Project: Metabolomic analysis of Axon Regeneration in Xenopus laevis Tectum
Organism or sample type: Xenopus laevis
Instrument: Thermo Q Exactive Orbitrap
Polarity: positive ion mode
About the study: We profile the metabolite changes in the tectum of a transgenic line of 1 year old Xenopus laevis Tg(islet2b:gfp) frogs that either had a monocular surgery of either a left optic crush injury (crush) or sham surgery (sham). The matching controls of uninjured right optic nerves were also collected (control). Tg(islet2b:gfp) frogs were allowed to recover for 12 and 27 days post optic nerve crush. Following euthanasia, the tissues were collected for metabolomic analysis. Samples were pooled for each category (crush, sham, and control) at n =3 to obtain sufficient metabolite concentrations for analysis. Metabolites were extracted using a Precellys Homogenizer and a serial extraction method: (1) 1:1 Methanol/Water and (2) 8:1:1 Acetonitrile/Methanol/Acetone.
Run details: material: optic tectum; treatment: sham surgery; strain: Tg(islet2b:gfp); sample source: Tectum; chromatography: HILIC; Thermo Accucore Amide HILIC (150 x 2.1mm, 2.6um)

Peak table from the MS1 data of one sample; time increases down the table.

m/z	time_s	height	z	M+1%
795.565	183	7.0e4	-	-
480.270	184	2.5e5	1	25
77.071	184	1.3e5	-	-
482.286	184	9.6e4	-	-
226.128	184	6.9e4	-	-
674.509	184	6.4e4	-	-
84.058	186	9.3e5	-	-
83.056	187	3.4e5	-	-
271.273	188	7.4e5	-	-
314.304	188	6.5e5	1	19
88.112	188	6.1e5	-	-
282.315	188	6.0e5	-	-
233.200	188	5.5e5	-	-
132.102	188	5.3e5	-	-
228.231	188	5.0e5	-	-
285.289	188	4.7e5	1	18
312.289	188	3.9e5	-	-
79.990	188	3.4e5	-	-
230.247	188	2.7e5	-	-
270.278	188	2.6e5	-	-
256.263	188	2.5e5	-	-
127.123	188	1.6e5	-	-
263.088	188	1.6e5	-	-
708.487	188	1.5e5	-	-
200.237	188	1.3e5	-	-
378.197	188	1.3e5	-	-
272.294	188	1.2e5	-	-
332.270	188	1.2e5	-	-
188.164	188	1.1e5	-	-
91.054	188	9.4e4	-	-
371.326	188	8.4e4	-	-
286.273	188	8.2e4	-	-
369.383	188	7.5e4	-	-
130.122	188	6.9e4	-	-
652.409	188	6.3e4	-	-
71.025	189	9.4e5	-	-
299.305	189	7.6e5	1	18
136.050	189	5.5e5	-	-
156.138	189	4.3e5	-	-
286.309	189	2.5e5	-	-
124.087	189	2.3e5	-	-
149.082	189	2.3e5	-	-
143.081	189	2.2e5	-	-
735.558	189	2.1e5	-	-
79.042	189	1.7e5	-	-
132.080	189	1.5e5	-	-
94.053	189	1.4e5	-	-
110.071	189	1.4e5	-	-
142.122	189	1.2e5	-	-
220.205	189	1.0e5	-	-
106.053	189	9.9e4	-	-
107.060	189	9.6e4	-	-
84.946	189	7.6e4	-	-
304.247	189	6.5e4	-	-
128.143	189	6.2e4	-	-
272.185	190	9.0e5	1	14
878.566	190	8.2e5	1	67
854.567	190	8.0e5	1	55
346.221	190	1.7e5	-	-
353.144	190	1.3e5	-	-
828.550	190	1.2e5	1	58
244.226	190	9.8e4	-	-
160.133	190	9.2e4	-	-
92.619	190	6.9e4	-	-
818.603	191	9.4e5	1	50
852.551	191	3.4e5	1	56
830.567	191	2.4e5	1	63
84.507	191	2.0e5	-	-
816.587	191	1.0e5	1	54
186.148	191	1.0e5	-	-
86.838	192	7.9e4	-	-
81.394	193	9.1e5	-	-
81.393	193	2.7e5	-	-
794.604	194	6.6e5	-	-
86.951	194	3.2e5	-	-
89.617	194	2.6e5	-	-
856.582	194	1.3e5	-	-
820.609	194	1.3e5	-	-
89.728	194	1.2e5	-	-
89.394	194	6.9e4	-	-
805.554	195	7.9e5	-	-
89.617	195	7.9e5	-	-
836.603	195	4.4e5	1	24
793.591	195	3.7e5	-	-
89.729	195	3.7e5	-	-
790.572	195	3.0e5	1	62
83.056	195	2.9e5	-	-
89.841	195	1.6e5	-	-
92.732	195	1.5e5	-	-
796.609	195	1.2e5	-	-
87.399	195	1.1e5	-	-
89.841	195	1.0e5	-	-
89.953	195	8.1e4	-	-
733.587	195	7.9e4	-	-
84.396	196	1.1e5	-	-
84.067	196	9.4e4	-	-
81.617	199	1.9e5	-	-
752.518	199	1.0e5	-	-
82.731	199	6.8e4	-	-
81.729	200	7.8e4	-	-
78.503	200	7.1e4	-	-
84.731	201	1.7e5	-	-
199.001	201	1.5e5	-	-
728.520	201	1.3e5	-	-
837.616	201	1.2e5	-	-
564.888	201	1.1e5	-	-
578.904	201	1.0e5	-	-
463.351	201	9.6e4	-	-
196.003	201	9.5e4	-	-
350.325	201	6.2e4	-	-
760.612	202	2.1e5	-	-
184.073	202	8.6e4	-	-
802.535	202	6.5e4	-	-
84.507	203	8.9e5	-	-
81.617	203	1.7e5	-	-
79.840	203	8.5e4	-	-
704.520	204	1.0e6	1	49
81.505	204	9.8e5	-	-
772.619	204	9.0e5	1	51
778.535	204	7.4e5	1	45
716.556	204	6.7e5	1	43
792.588	204	6.6e5	-	-
756.551	204	5.8e5	1	56
84.284	204	4.3e5	-	-
81.618	204	4.2e5	-	-
82.955	204	4.1e5	-	-
86.951	204	3.7e5	-	-
795.607	204	3.3e5	-	-
81.504	204	3.0e5	-	-
84.731	204	2.6e5	-	-
86.727	204	2.3e5	-	-
766.573	204	2.3e5	1	51
770.604	204	1.9e5	1	63
83.066	204	1.9e5	-	-
740.484	204	1.9e5	1	45
700.453	204	1.9e5	-	-
772.582	204	1.8e5	1	52
84.396	204	1.8e5	-	-
89.841	204	1.7e5	-	-
81.729	204	1.7e5	-	-
87.399	204	1.7e5	-	-
814.630	204	1.6e5	1	49
764.556	204	1.5e5	1	53
87.062	204	1.5e5	-	-
81.170	204	1.5e5	-	-
742.573	204	1.5e5	1	45
84.284	204	1.4e5	-	-
190.143	204	1.4e5	-	-
82.954	204	1.3e5	-	-
78.503	204	1.2e5	-	-
86.950	204	1.2e5	-	-
774.599	204	1.1e5	-	-
183.136	204	1.1e5	-	-
678.505	204	1.0e5	-	-
87.623	204	9.9e4	-	-
90.065	204	9.6e4	-	-
646.406	204	9.2e4	-	-
82.731	204	8.8e4	-	-
729.524	204	8.6e4	-	-
686.437	204	7.9e4	-	-
89.953	204	7.7e4	-	-
312.289	204	7.7e4	-	-
789.438	204	7.6e4	-	-
610.369	204	7.4e4	-	-
92.844	204	7.3e4	-	-
87.510	204	7.1e4	-	-
754.535	205	2.6e5	1	39
81.617	205	2.3e5	-	-
690.541	205	2.0e5	1	45
720.553	205	1.8e5	-	-
77.071	205	1.5e5	-	-
524.333	205	7.0e4	-	-
83.068	206	1.9e5	-	-
83.053	206	1.6e5	-	-
732.579	207	1.2e5	-	-
650.437	208	9.5e5	1	36
736.574	208	8.4e5	1	19
622.406	208	4.7e5	-	-
84.619	208	3.7e5	-	-
660.421	208	2.4e5	1	36
200.165	208	2.2e5	-	-
648.421	208	2.1e5	1	42
636.458	208	1.7e5	1	43
764.594	208	1.7e5	-	-
580.359	208	1.6e5	-	-
674.437	208	1.5e5	-	-
634.406	208	1.5e5	-	-
89.841	208	1.3e5	-	-
81.394	208	1.3e5	-	-
745.555	208	1.1e5	-	-
184.073	208	9.7e4	-	-
249.225	208	8.8e4	-	-
758.603	208	8.4e4	-	-
698.437	208	7.0e4	-	-
721.592	208	6.5e4	-	-
678.469	209	2.2e5	-	-
714.468	209	1.5e5	-	-
676.453	209	1.5e5	-	-
781.518	209	1.1e5	-	-
701.456	209	1.1e5	-	-
721.555	209	8.9e4	-	-
176.091	210	6.9e4	-	-
205.143	211	6.2e4	-	-
84.058	212	8.5e5	-	-
720.590	212	8.6e4	-	-
679.471	212	7.4e4	-	-
87.062	212	6.6e4	-	-
95.059	213	1.1e5	-	-
83.056	214	2.8e5	-	-
78.503	217	7.0e4	-	-
248.221	218	5.6e5	-	-
464.312	218	1.3e5	-	-
902.572	218	9.9e4	1	66
76.076	218	7.8e4	-	-
142.159	218	7.0e4	-	-
83.062	221	6.3e5	-	-
123.055	221	9.1e4	-	-
84.067	222	9.9e4	-	-
184.073	223	9.8e4	-	-
83.041	223	9.1e4	-	-
880.509	224	8.0e5	1	47
500.275	224	5.5e5	1	27
731.604	224	3.2e5	1	55
703.572	224	3.1e5	1	51
219.149	224	2.9e5	-	-
482.322	224	2.9e5	1	26
195.149	224	2.7e5	-	-
620.390	224	2.7e5	1	50
480.307	224	2.4e5	1	24
378.197	224	1.6e5	-	-
528.307	224	1.4e5	1	41
760.619	224	1.2e5	-	-
594.375	224	1.2e5	-	-
440.266	224	1.1e5	-	-
643.404	224	1.1e5	2	60
687.932	224	8.9e4	-	-
665.919	224	7.5e4	-	-
904.587	224	7.3e4	-	-
555.362	224	6.9e4	-	-
330.299	224	6.6e4	-	-
285.327	224	6.6e4	-	-
675.440	224	6.4e4	-	-
348.325	224	6.2e4	-	-
454.291	225	2.1e5	-	-
623.409	225	1.8e5	-	-
570.354	225	1.6e5	-	-
335.245	225	7.8e4	-	-
709.945	225	6.2e4	-	-
452.276	225	6.1e4	-	-
836.540	226	4.4e5	1	51
182.103	227	3.2e5	-	-
236.150	227	1.1e5	-	-
210.148	227	9.8e4	-	-
216.195	227	6.7e4	-	-
286.237	227	6.7e4	-	-
148.096	229	2.0e5	-	-
191.154	229	7.1e4	-	-
146.980	229	6.9e4	-	-
542.322	230	7.4e5	1	37
520.339	230	3.0e5	-	-
126.128	230	2.3e5	-	-
88.112	230	2.2e5	-	-
101.107	230	1.6e5	-	-
184.073	230	1.2e5	-	-
709.443	230	1.1e5	-	-
753.469	230	1.0e5	2	73
303.291	230	1.0e5	-	-
775.482	230	9.6e4	-	-
226.128	230	9.6e4	-	-
128.143	230	8.0e4	-	-
478.291	230	7.9e4	-	-
205.143	230	7.8e4	-	-
546.353	230	7.5e4	-	-
357.346	230	7.2e4	-	-
336.310	230	7.0e4	-	-
524.369	231	6.1e5	1	29
155.117	231	3.1e5	-	-
171.149	231	3.0e5	-	-
142.142	231	2.0e5	-	-
127.086	231	1.4e5	-	-
731.456	231	1.3e5	-	-
153.138	231	1.0e5	-	-
665.417	231	1.0e5	-	-
252.143	231	9.7e4	-	-
457.293	231	9.6e4	-	-
492.307	231	8.3e4	-	-
101.109	231	7.0e4	-	-
143.118	232	3.3e5	-	-
124.112	232	1.8e5	-	-
144.138	232	1.6e5	-	-
98.097	232	1.3e5	-	-
343.294	232	1.1e5	-	-
687.430	232	1.0e5	-	-
184.169	232	7.2e4	-	-
202.180	233	4.1e5	-	-
83.056	234	2.7e5	-	-
508.338	234	9.6e4	-	-
130.086	235	1.1e5	-	-
200.165	236	9.6e4	-	-
496.330	237	1.2e5	-	-
198.112	239	7.3e4	-	-
83.074	239	7.3e4	-	-
637.461	239	7.1e4	-	-
269.087	240	4.3e5	-	-
83.056	240	2.6e5	-	-
152.056	240	1.4e5	-	-
508.375	240	1.0e5	-	-
652.443	240	8.1e4	-	-
319.295	240	7.5e4	-	-
294.227	240	7.5e4	-	-
98.080	240	7.4e4	-	-
128.107	240	7.1e4	-	-
224.185	241	6.2e4	-	-
250.200	243	4.4e5	-	-
167.154	243	4.2e5	-	-
146.117	244	4.3e5	-	-
170.128	244	2.0e5	-	-
159.112	244	1.7e5	-	-
127.123	244	1.5e5	-	-
468.307	244	1.5e5	-	-
184.144	244	1.2e5	-	-
352.181	244	1.2e5	-	-
412.208	244	1.0e5	-	-
775.984	244	8.7e4	-	-
210.159	244	8.1e4	-	-
113.071	244	7.5e4	-	-
73.077	244	7.0e4	-	-
193.143	244	6.3e4	-	-
246.206	245	9.6e5	-	-
125.107	245	9.0e5	-	-
86.097	245	7.3e5	-	-
114.111	245	6.1e5	-	-
168.113	245	4.5e5	-	-
182.128	245	2.8e5	-	-
808.582	245	2.7e5	-	-
115.087	245	1.6e5	-	-
99.092	245	1.5e5	-	-
317.279	245	1.3e5	-	-
315.263	245	1.2e5	-	-
123.092	245	1.1e5	-	-
166.122	245	9.9e4	-	-
165.138	245	9.8e4	-	-
345.310	245	9.5e4	-	-
312.216	245	7.8e4	-	-
278.066	245	7.0e4	-	-
167.117	245	6.9e4	-	-
178.122	246	1.1e5	-	-
172.169	246	1.0e5	-	-
135.114	246	7.9e4	-	-
202.175	246	7.4e4	-	-
206.174	246	6.3e4	-	-
251.204	246	6.3e4	-	-
89.098	247	8.6e4	-	-
350.325	247	6.5e4	-	-
141.102	248	4.5e5	-	-
160.133	248	2.0e5	-	-
247.209	248	1.2e5	-	-
135.015	248	1.1e5	-	-
152.107	248	7.0e4	-	-
111.055	248	6.6e4	-	-
130.105	248	6.4e4	-	-
119.120	248	6.2e4	-	-
790.604	249	1.4e5	1	51
130.122	249	1.3e5	-	-
295.128	249	1.2e5	-	-
797.495	249	9.0e4	-	-
284.206	249	7.9e4	-	-
126.110	249	6.7e4	-	-
554.391	249	6.3e4	-	-
101.071	250	3.9e5	-	-
818.635	250	1.4e5	1	39
721.504	250	6.6e4	-	-
220.205	251	7.4e4	-	-
210.126	252	6.7e4	-	-
296.209	253	3.6e5	1	15
338.148	253	1.8e5	-	-
154.093	253	9.0e4	-	-
91.113	254	8.5e5	-	-
322.240	254	1.2e5	-	-
195.098	254	1.0e5	-	-
572.287	254	6.9e4	-	-
427.244	255	1.7e5	-	-
150.091	255	7.4e4	-	-
155.087	256	8.2e5	-	-
117.113	256	6.2e5	-	-
254.159	256	5.2e5	1	13
210.128	256	1.4e5	-	-
212.152	256	1.4e5	-	-
218.186	256	8.9e4	-	-
174.148	256	7.0e4	-	-
176.139	256	6.9e4	-	-
108.081	257	1.1e5	-	-
84.058	258	6.3e5	-	-
222.169	258	6.0e5	1	14
83.056	258	2.9e5	-	-
86.060	260	8.0e4	-	-
119.144	260	7.8e4	-	-
129.102	261	9.1e5	-	-
84.058	261	6.9e5	-	-
134.081	261	4.1e5	-	-
